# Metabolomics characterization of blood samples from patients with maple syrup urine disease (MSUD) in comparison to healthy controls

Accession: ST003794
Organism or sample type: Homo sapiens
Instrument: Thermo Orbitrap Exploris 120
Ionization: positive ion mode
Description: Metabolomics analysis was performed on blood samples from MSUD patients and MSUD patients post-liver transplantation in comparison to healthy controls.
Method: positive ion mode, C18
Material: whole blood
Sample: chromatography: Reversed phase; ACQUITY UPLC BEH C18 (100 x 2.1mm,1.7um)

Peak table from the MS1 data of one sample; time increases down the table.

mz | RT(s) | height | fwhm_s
103.1120 | 181 | 8.0e6 | 3
462.2339 | 182 | 2.2e6 | 5
615.6424 | 182 | 1.3e6 | 6
344.2271 | 182 | 9.9e5 | 4
114.0875 | 182 | 1.5e6 | 3
525.9136 | 182 | 7.8e5 | 4
85.0848 | 182 | 1.2e7 | 2
114.0736 | 182 | 9.3e6 | 8
82.0143 | 182 | 6.5e6 | 5
506.2391 | 182 | 8.1e5 | 2
95.0495 | 183 | 1.3e6 | 6
118.0864 | 184 | 3.0e6 | 70
84.0671 | 184 | 1.8e6 | 8
356.2536 | 184 | 9.3e5 | 11
97.9917 | 184 | 8.3e5 | 18
102.1280 | 185 | 1.0e7 | 23
73.5323 | 186 | 1.0e7 | 9
358.1963 | 186 | 1.7e6 | 4
262.1181 | 186 | 1.0e6 | 4
245.1855 | 186 | 9.4e5 | 4
103.1121 | 186 | 7.5e6 | 6
125.9863 | 186 | 2.1e6 | 58
449.2017 | 186 | 8.4e5 | 3
83.5364 | 187 | 6.1e6 | 5
107.0011 | 187 | 7.9e5 | 131
123.0404 | 187 | 1.0e7 | 23
114.0736 | 187 | 9.3e6 | 4
130.0168 | 187 | 3.7e6 | 106
222.1121 | 187 | 2.1e6 | 137
172.0967 | 187 | 1.1e6 | 4
82.0143 | 188 | 6.8e6 | 4
149.0477 | 188 | 8.9e5 | 8
79.0184 | 188 | 8.7e5 | 25
492.2973 | 188 | 8.0e5 | 3
110.0089 | 190 | 1.4e7 | 7
82.0143 | 191 | 6.7e6 | 4
385.1633 | 191 | 8.1e5 | 3
103.1120 | 191 | 8.9e6 | 5
353.2048 | 191 | 2.6e6 | 3
84.0951 | 191 | 1.7e6 | 2
190.0895 | 191 | 1.6e6 | 5
251.6648 | 191 | 1.3e6 | 4
139.0307 | 191 | 1.2e6 | 4
563.6083 | 191 | 1.2e6 | 4
95.0494 | 191 | 1.1e6 | 5
156.0573 | 191 | 1.7e6 | 4
149.0476 | 191 | 1.0e6 | 4
74.0326 | 192 | 1.8e6 | 3
448.7213 | 192 | 1.2e6 | 3
73.5323 | 192 | 1.1e7 | 7
83.5364 | 192 | 6.0e6 | 5
563.9428 | 192 | 1.2e6 | 4
388.2534 | 192 | 1.2e6 | 4
73.0653 | 192 | 1.2e6 | 42
265.1540 | 193 | 1.1e6 | 4
354.2379 | 193 | 1.7e6 | 8
320.1234 | 194 | 4.0e6 | 4
83.5364 | 195 | 7.4e6 | 5
115.0948 | 195 | 4.6e6 | 51
132.1019 | 195 | 1.3e7 | 67
73.5323 | 195 | 1.2e7 | 3
81.0704 | 195 | 2.9e6 | 11
102.0917 | 196 | 1.0e7 | 6
82.0143 | 196 | 7.1e6 | 9
450.7599 | 196 | 8.8e5 | 3
114.0736 | 196 | 9.3e6 | 8
95.0442 | 196 | 5.5e6 | 26
84.0781 | 196 | 1.5e6 | 3
486.2550 | 196 | 1.2e6 | 3
103.1120 | 197 | 8.0e6 | 7
149.0476 | 197 | 1.1e6 | 23
102.1280 | 197 | 1.1e7 | 7
532.2604 | 198 | 7.2e6 | 3
86.0969 | 198 | 4.1e6 | 32
277.6184 | 198 | 2.0e6 | 3
446.2599 | 199 | 1.7e6 | 3
680.8041 | 199 | 8.1e5 | 2
503.9625 | 199 | 1.1e6 | 4
289.1615 | 200 | 9.3e5 | 6
605.3087 | 200 | 8.0e5 | 2
95.0442 | 200 | 5.5e6 | 3
360.2120 | 201 | 1.2e6 | 4
94.0655 | 201 | 1.2e6 | 41
73.5323 | 202 | 1.2e7 | 6
102.0916 | 202 | 9.8e6 | 10
84.0662 | 202 | 1.6e6 | 4
95.0494 | 202 | 1.0e6 | 15
95.0442 | 203 | 5.4e6 | 4
81.0704 | 203 | 2.8e6 | 8
373.2127 | 203 | 9.1e5 | 3
432.2793 | 203 | 8.4e5 | 4
190.0894 | 203 | 8.5e5 | 5
124.0411 | 204 | 1.7e6 | 4
245.1855 | 204 | 2.8e6 | 4
74.0327 | 204 | 2.0e6 | 12
84.0670 | 205 | 1.8e6 | 5
396.7208 | 205 | 1.6e6 | 4
84.0783 | 206 | 1.7e6 | 12
118.0350 | 206 | 1.2e6 | 44
262.0555 | 206 | 1.2e6 | 4
